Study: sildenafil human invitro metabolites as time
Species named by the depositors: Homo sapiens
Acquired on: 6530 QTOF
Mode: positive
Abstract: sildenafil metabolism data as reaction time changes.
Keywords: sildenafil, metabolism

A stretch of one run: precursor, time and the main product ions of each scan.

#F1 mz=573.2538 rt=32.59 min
107.081,16  140.068,17  190.942,16  205.075,13  238.108,9  271.112,27  273.114,12  289.145,11  290.137,13  325.121,11  341.122,12  341.867,9  343.136,571  343.266,11  343.370,10  344.142,118  345.137,12  394.782,15  398.735,20  413.147,11  429.225,13  457.202,9  473.226,11  485.191,13  486.205,33  501.230,107  502.230,37  573.252,999

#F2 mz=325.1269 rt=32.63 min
100.989,161  110.906,243  111.962,255  112.004,67  115.056,400  119.081,340  119.122,85  140.906,104  149.099,788  149.142,114  160.903,667  160.966,76  174.159,58  178.188,58  180.866,115  181.094,221  194.982,164  202.916,95  220.919,307  242.145,114  243.113,999  243.223,66  245.090,115  253.097,67  253.151,114  280.138,87  305.705,57

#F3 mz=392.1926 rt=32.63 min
100.047,999  115.010,386  139.074,151  176.166,278  176.889,189  176.937,105  180.873,202  180.905,98  181.105,387  186.084,82  195.045,89  220.928,379  252.024,73  260.892,186  264.128,653  267.115,257  287.082,202  292.840,123  325.131,88  345.079,239  345.827,61  357.993,54  360.291,62

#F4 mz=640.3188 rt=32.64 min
100.048,999  100.134,91  110.070,58  110.091,57  136.064,228  145.082,104  173.054,52  175.109,108  210.073,95  210.111,47  239.222,41  247.091,63  263.117,109  271.076,45  294.065,180  321.139,208  325.127,241  326.130,40  381.188,43  388.857,89  396.124,132  423.176,54  500.688,239  539.272,58  568.244,65  573.765,52  574.177,43  623.360,57

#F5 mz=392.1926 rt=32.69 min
100.047,999  100.947,72  105.067,171  106.897,41  109.062,49  109.098,148  119.081,191  127.073,25  131.933,28  132.012,52  153.115,55  160.081,177  160.959,33  173.128,43  178.869,29  195.108,95  213.078,43  223.773,28  289.138,62  311.124,29  370.940,35  380.955,29

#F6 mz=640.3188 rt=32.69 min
100.047,999  101.140,40  105.022,27  117.050,131  127.062,40  170.085,46  186.111,28  193.130,38  205.096,26  221.978,27  225.119,54  318.847,23  325.112,77  326.133,88  370.987,27  388.364,65  395.994,23  414.700,50  417.140,47  440.345,50  450.208,33  467.924,23  498.137,32  501.219,31  513.240,23  555.255,42  573.268,95  584.121,43

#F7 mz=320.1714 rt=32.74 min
100.048,999  100.125,20  100.927,23  104.942,30  109.099,44  115.028,121  130.887,163  131.021,29  144.138,22  144.879,61  144.908,19  148.104,58  149.884,19  158.892,77  189.039,23  200.930,77  202.083,52  202.145,35  202.912,222  202.973,38  232.867,48  253.015,20  253.826,19  268.019,155  268.712,19  282.145,19  288.937,20  296.182,20

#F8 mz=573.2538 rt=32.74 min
123.075,12  171.059,12  181.054,15  208.126,16  223.112,32  253.103,29  267.102,9  270.125,30  271.120,37  290.124,15  293.201,10  325.139,13  343.135,378  344.140,55  375.164,17  398.171,17  402.170,16  403.179,11  429.208,19  475.237,15  485.203,49  501.226,198  501.327,14  502.232,77  503.246,23  511.308,9  543.266,10  573.254,999

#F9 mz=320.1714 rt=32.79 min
100.049,999  100.984,44  101.047,251  101.082,48  104.030,67  119.084,88  128.869,69  129.005,174  146.937,157  147.119,170  158.873,102  158.911,48  171.065,111  172.059,121  175.160,40  179.829,36  202.914,40  204.887,68  214.858,99  219.100,71  316.958,25

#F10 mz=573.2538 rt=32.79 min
117.037,30  138.991,11  146.962,24  156.068,48  209.091,15  213.072,23  253.099,74  261.083,16  261.149,17  271.111,42  272.936,11  289.124,14  295.070,12  320.822,14  342.127,21  343.138,275  343.986,20  344.150,57  354.760,17  360.136,26  372.186,15  382.805,24  455.187,16  485.205,72  486.200,31  501.232,80  502.219,71  573.253,999

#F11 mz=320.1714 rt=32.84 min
100.048,999  100.117,38  100.956,19  100.991,111  101.057,110  110.952,128  128.017,28  130.887,138  139.993,33  161.097,41  162.834,102  186.126,171  202.909,59  233.825,19  244.887,162  247.942,19  255.087,41  255.132,25  302.331,19  304.255,25

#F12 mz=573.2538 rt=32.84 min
193.845,11  218.090,22  224.114,12  229.084,18  243.125,13  271.115,101  272.840,15  290.120,19  295.143,23  325.127,23  343.136,318  343.349,12  344.136,46  345.132,16  345.168,10  367.799,20  413.727,24  457.205,21  485.197,59  501.228,105  501.820,15  502.240,12  502.336,27  502.763,11  503.210,16  516.210,23  557.718,11  573.251,999

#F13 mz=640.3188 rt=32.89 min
100.046,999  114.086,157  117.057,117  139.053,118  143.068,145  151.115,61  151.143,60  159.848,66  169.073,83  205.004,142  216.141,238  226.120,60  305.162,128  313.136,149  341.975,150  367.168,272  387.099,90  421.282,62  459.113,79  496.289,117  537.555,103  548.770,87  563.382,99  573.241,227  574.226,244  575.244,66  585.245,113  622.332,84

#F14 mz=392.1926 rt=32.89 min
100.047,999  100.111,129  101.053,322  127.143,57  141.066,82  145.014,119  156.871,151  171.108,65  186.232,48  213.925,130  223.250,73  225.085,233  225.134,65  232.889,129  238.081,75  245.873,410  247.127,268  251.156,62  258.833,393  277.082,49  282.858,129  290.804,85  290.966,116  311.929,57  319.127,126  320.180,278  344.116,66  349.136,90

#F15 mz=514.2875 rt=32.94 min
100.044,606  109.111,129  117.053,999  130.069,418  153.087,153  158.910,84  171.142,86  199.131,555  215.062,98  215.138,148  217.110,159  218.085,80  235.097,179  262.097,585  270.792,97  273.118,611  278.190,305  301.678,99  303.148,95  325.117,217  332.778,80  381.144,63  384.309,68  387.353,79  395.103,87  397.180,346  398.287,95  460.290,74

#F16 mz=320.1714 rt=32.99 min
100.049,999  100.109,45  101.045,163  101.116,32  115.895,105  119.123,27  122.895,63  122.914,41  124.920,29  129.018,60  137.062,132  138.973,304  162.142,115  164.875,72  164.897,50  167.118,99  169.924,92  202.925,65  210.871,41  220.920,50  220.955,36  228.880,36  238.863,174  245.030,36  269.191,33  291.022,32  316.043,29  317.222,27

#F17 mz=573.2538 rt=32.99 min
143.075,10  145.064,11  177.062,16  189.074,8  203.073,15  211.099,9  217.099,16  231.115,24  242.895,10  251.029,9  253.104,30  271.124,28  278.106,8  289.126,10  319.160,18  343.136,464  343.244,9  344.143,68  345.150,14  345.319,12  455.236,22  475.224,13  485.203,19  501.232,139  502.230,54  503.095,11  544.249,39  573.253,999

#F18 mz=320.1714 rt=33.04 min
100.045,999  100.116,35  101.046,262  101.128,35  102.099,93  114.980,107  120.048,117  120.081,49  125.055,214  128.985,185  132.862,34  136.921,82  142.018,79  148.113,110  155.834,34  158.906,218  158.941,50  161.999,32  172.909,291  174.108,53  184.228,49  184.891,102  202.915,113  212.977,37  215.865,103  240.838,59  247.996,30  278.313,30

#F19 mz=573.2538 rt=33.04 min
100.047,23  139.993,7  164.923,8  247.072,20  253.106,7  254.095,21  271.118,219  289.113,20  325.102,25  341.132,16  343.136,246  343.246,11  344.137,55  344.353,12  345.138,26  385.195,23  413.171,19  457.153,7  457.213,12  485.218,8  501.237,231  501.401,8  502.236,51  503.245,28  547.238,22  556.188,12  570.187,7  573.251,999

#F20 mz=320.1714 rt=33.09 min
100.046,999  100.939,123  101.061,322  103.954,124  103.984,72  123.944,53  130.935,170  134.958,488  143.123,61  145.184,54  149.025,387  150.911,89  164.829,117  170.113,123  175.040,211  180.123,57  196.131,55  202.907,539  211.058,63  214.974,438  220.106,53  220.915,211  221.243,71  233.862,54  263.818,61  280.245,70  298.848,53  317.324,70

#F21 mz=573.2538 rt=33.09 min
102.089,24  113.021,16  184.070,36  187.129,39  227.097,22  231.029,15  271.119,48  272.116,27  290.932,18  313.143,19  325.124,24  330.115,24  343.137,358  344.134,43  345.146,31  373.122,20  384.131,16  384.835,32  414.136,21  435.178,16  485.213,28  487.179,18  501.235,138  502.163,12  502.243,38  504.314,36  517.225,24  573.252,999

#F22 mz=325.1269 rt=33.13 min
109.100,200  117.071,306  121.006,296  138.964,257  170.867,148  188.906,104  193.966,184  200.924,253  202.912,999  203.090,67  205.989,131  209.815,65  223.100,383  223.148,120  249.865,56  274.164,74  286.722,55

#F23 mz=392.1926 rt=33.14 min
100.047,999  100.114,37  109.065,83  110.066,28  114.091,84  141.894,27  154.080,103  158.124,21  163.041,71  164.985,63  189.105,62  215.102,116  216.844,125  216.918,35  218.918,21  220.914,88  226.125,25  231.825,53  242.144,42  247.071,32  269.227,22  272.881,71  295.719,35  296.162,21  315.989,25  326.351,21  330.142,32  373.409,27

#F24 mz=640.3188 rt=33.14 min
100.048,999  110.068,302  113.055,162  129.096,461  141.057,313  143.072,172  185.041,224  223.109,158  224.829,138  224.890,294  226.160,235  231.105,135  247.095,141  275.960,171  281.053,782  283.075,150  308.263,299  313.120,183  333.003,154  341.094,454  350.187,337  433.205,293  441.167,194  463.694,293  501.231,357  544.634,163  573.246,582  586.247,199

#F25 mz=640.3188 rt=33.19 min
100.046,999  100.106,33  101.043,135  136.062,314  139.894,27  143.070,30  146.176,24  187.100,72  201.089,47  201.129,23  211.131,54  283.106,90  414.171,27  425.182,160  434.729,29  454.183,33  493.170,88  517.444,25  544.214,47  563.687,30  564.209,73  568.199,33  573.244,137  573.616,23  574.256,165  574.348,44  583.217,76  601.315,54

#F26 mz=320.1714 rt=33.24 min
100.048,999  101.045,50  101.907,40  101.950,57  103.968,33  105.072,34  106.944,21  109.064,435  109.131,24  116.952,24  125.062,100  145.018,27  145.101,80  145.833,24  190.965,43  240.116,24  278.714,24

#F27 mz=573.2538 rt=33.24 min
138.029,8  156.110,7  230.104,24  233.077,7  254.108,7  259.127,12  271.112,95  272.124,22  288.074,24  289.086,8  289.136,8  325.129,13  343.139,287  344.139,78  344.670,7  350.102,12  416.198,13  433.183,7  457.200,9  475.206,11  485.202,16  501.233,171  501.513,7  501.849,8  502.233,91  503.263,11  504.227,13  573.254,999

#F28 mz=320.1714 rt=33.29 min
100.046,999  102.860,129  111.885,204  120.954,219  124.991,60  128.946,67  129.170,44  129.854,62  139.989,50  140.959,143  146.056,127  146.958,347  147.074,177  154.148,45  157.028,339  157.979,43  190.117,263  190.153,114  202.907,272  222.038,51  232.222,53  272.187,60  272.869,44  298.336,72  307.680,51  310.155,53

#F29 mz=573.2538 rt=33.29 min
101.051,30  123.042,13  151.074,23  161.053,12  188.909,20  215.078,10  248.108,32  253.119,21  271.107,55  277.103,10  287.117,21  289.119,11  343.135,341  344.141,86  362.779,40  367.796,18  385.185,10  415.338,13  429.215,18  457.210,13  458.167,12  485.182,11  488.246,14  501.235,260  501.315,19  502.244,42  504.224,26  573.251,999

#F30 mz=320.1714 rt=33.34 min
100.047,999  100.111,61  100.138,86  101.045,46  104.138,39  107.091,57  113.059,102  125.063,111  126.059,371  143.976,124  145.025,217  149.090,147  156.891,101  160.899,167  168.922,123  172.932,84  180.166,46  180.819,45  191.883,34  202.908,334  203.038,45  208.913,45  220.914,400  221.093,96  247.871,58  261.739,33  292.890,45

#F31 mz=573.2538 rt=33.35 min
100.045,57  129.098,15  173.096,16  195.108,18  239.143,10  253.102,10  271.118,64  272.112,30  290.127,22  325.130,30  343.138,352  344.146,102  346.779,27  375.872,12  384.000,17  384.165,24  391.185,12  396.817,18  403.213,27  405.118,16  485.197,13  486.192,31  501.236,148  502.232,61  546.223,30  557.267,15  571.041,12  573.256,999

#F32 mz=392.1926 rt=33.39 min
100.047,999  101.043,741  112.897,335  125.063,159  131.079,69  131.108,54  133.854,47  135.078,543  142.066,233  170.173,54  172.090,106  187.102,83  233.169,76  258.866,198  269.133,92  284.263,47  286.354,54  301.050,197  312.737,266  313.117,46  319.213,46  324.146,226  337.763,160  351.333,48  368.393,56

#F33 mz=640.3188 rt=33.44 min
100.048,999  120.079,273  129.102,228  136.080,93  187.094,137  193.117,101  236.137,100  247.110,99  259.147,101  262.099,119  325.148,109  335.127,89  335.686,154  336.156,113  339.098,90  355.150,150  368.101,90  373.194,100  376.178,175  452.199,97  456.557,132  461.203,107  483.281,129  510.260,93  542.261,145  572.344,124  573.237,172  575.276,99

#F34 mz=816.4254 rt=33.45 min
100.049,981  101.071,277  102.050,231  104.053,230  110.074,337  120.079,566  129.103,999  136.075,444  143.070,187  215.139,159  229.118,162  254.113,266  302.125,236  320.162,187  411.701,216  412.253,204  416.217,162  425.247,164  449.201,186  466.181,224  487.746,200  524.323,161  529.338,166  543.961,168  567.282,184  725.633,159  780.383,239  792.278,216

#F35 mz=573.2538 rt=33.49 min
169.088,8  173.028,9  181.046,8  215.125,14  271.115,60  289.126,22  316.946,10  325.128,19  327.110,11  328.132,6  339.123,6  343.137,366  343.260,9  344.144,49  413.162,11  414.173,7  429.190,6  457.204,22  475.217,6  476.206,7  485.203,21  491.319,6  501.073,6  501.235,152  502.231,32  502.689,7  503.211,7  573.255,999

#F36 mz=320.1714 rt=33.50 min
100.046,999  101.063,110  113.050,138  119.154,77  120.093,68  133.101,174  136.080,389  145.104,306  145.143,87  158.869,99  168.944,157  172.140,70  184.898,374  190.848,332  191.089,479  202.927,69  206.792,67  282.732,78  305.935,96

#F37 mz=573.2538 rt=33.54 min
191.097,6  253.100,17  254.105,7  271.117,39  275.121,10  325.125,6  341.134,6  343.137,326  343.256,6  344.140,63  345.143,22  413.175,15  429.206,9  432.288,6  457.207,8  485.193,19  501.231,177  502.238,32  573.255,999

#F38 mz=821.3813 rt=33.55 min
102.056,7  110.070,17  112.086,5  120.082,18  129.104,16  136.076,11  216.093,5  226.112,5  227.109,6  228.133,6  343.133,27  501.237,13  591.260,16  592.263,14  749.356,14  750.363,6  821.381,999

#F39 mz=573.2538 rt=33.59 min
253.088,75  271.097,143  289.099,49  325.101,55  343.110,999  344.117,231  345.111,42  429.164,22  475.177,22  485.163,57  486.155,31  501.193,408  502.199,185  503.194,24

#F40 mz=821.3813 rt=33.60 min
110.064,270  120.073,268  129.095,283  136.067,219  343.110,454  501.204,298  591.223,999  733.267,173  749.300,416

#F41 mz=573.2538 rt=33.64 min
100.043,6  253.107,11  271.115,46  272.115,6  325.126,24  343.136,298  344.142,48  345.135,7  413.169,6  485.201,18  501.230,129  502.237,37  573.253,999

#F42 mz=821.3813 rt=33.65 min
343.137,28  501.237,6  573.244,5  591.265,21  592.267,10  749.358,15  750.360,8  821.380,999

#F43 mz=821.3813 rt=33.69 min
343.139,13  501.230,7  519.244,5  591.261,21  592.268,7  749.354,21  750.354,5  821.381,999

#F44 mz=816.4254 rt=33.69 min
100.049,999  101.050,108  110.074,50  112.087,70  113.060,59  117.052,97  120.081,149  136.074,48  143.071,251  173.126,49  187.103,42  225.073,43  229.110,41  231.057,41  251.148,53  269.093,44  398.212,49  435.182,65  446.181,45  455.419,70  502.203,60  512.133,46  521.198,105  549.261,109  552.617,42  568.211,45  688.234,50  781.346,73

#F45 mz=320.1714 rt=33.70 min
100.047,999  101.045,63  101.093,104  109.030,191  125.056,86  129.065,304  137.062,159  151.074,349  157.059,271  167.080,215  169.947,52  179.081,679  193.090,74  193.950,172  197.135,80  199.837,80  203.089,98  211.249,53  215.026,76  222.041,278  224.140,92  230.067,135  233.057,247  233.093,75  233.152,61  246.756,66  261.167,147  320.172,223

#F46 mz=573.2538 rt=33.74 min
253.105,21  271.116,53  325.125,16  343.137,322  343.363,5  344.139,50  345.143,11  457.212,6  485.200,21  501.232,126  502.235,46  503.240,10  573.253,999

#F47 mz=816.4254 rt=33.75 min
100.048,999  101.047,164  103.051,28  110.072,30  117.058,45  119.044,56  120.084,34  121.077,35  129.100,39  139.997,33  142.056,47  143.069,215  156.080,29  170.127,28  186.129,28  213.056,45  215.095,42  217.077,37  231.123,27  237.078,42  331.142,27  385.152,37  389.142,32  467.134,33  492.713,36  513.180,31  519.353,28  732.060,28

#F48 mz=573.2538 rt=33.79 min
253.101,19  271.114,41  272.120,12  289.128,7  325.124,17  343.137,270  344.138,60  345.145,8  413.177,7  429.209,8  485.202,17  486.199,8  501.231,124  502.237,40  503.234,7  573.254,999

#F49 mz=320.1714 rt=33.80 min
100.046,999  100.989,140  101.044,67  102.022,39  107.087,125  111.021,56  111.083,41  117.066,62  120.076,103  121.089,56  123.090,39  126.014,55  142.078,88  143.086,147  145.015,38  149.096,89  150.096,40  153.049,59  161.100,44  178.124,64  186.043,70  192.092,113  193.059,38  197.127,57  252.118,44  277.053,68  302.245,48  303.201,39

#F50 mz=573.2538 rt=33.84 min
115.074,11  253.103,20  271.114,44  272.120,7  289.129,5  325.129,28  343.137,302  344.140,61  345.141,11  413.184,8  457.204,9  485.202,16  486.205,6  501.232,156  502.234,36  503.232,8  573.253,999

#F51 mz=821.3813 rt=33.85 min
184.072,5  343.138,24  344.146,8  501.227,6  591.263,24  592.263,10  607.664,15  749.354,13  821.380,999
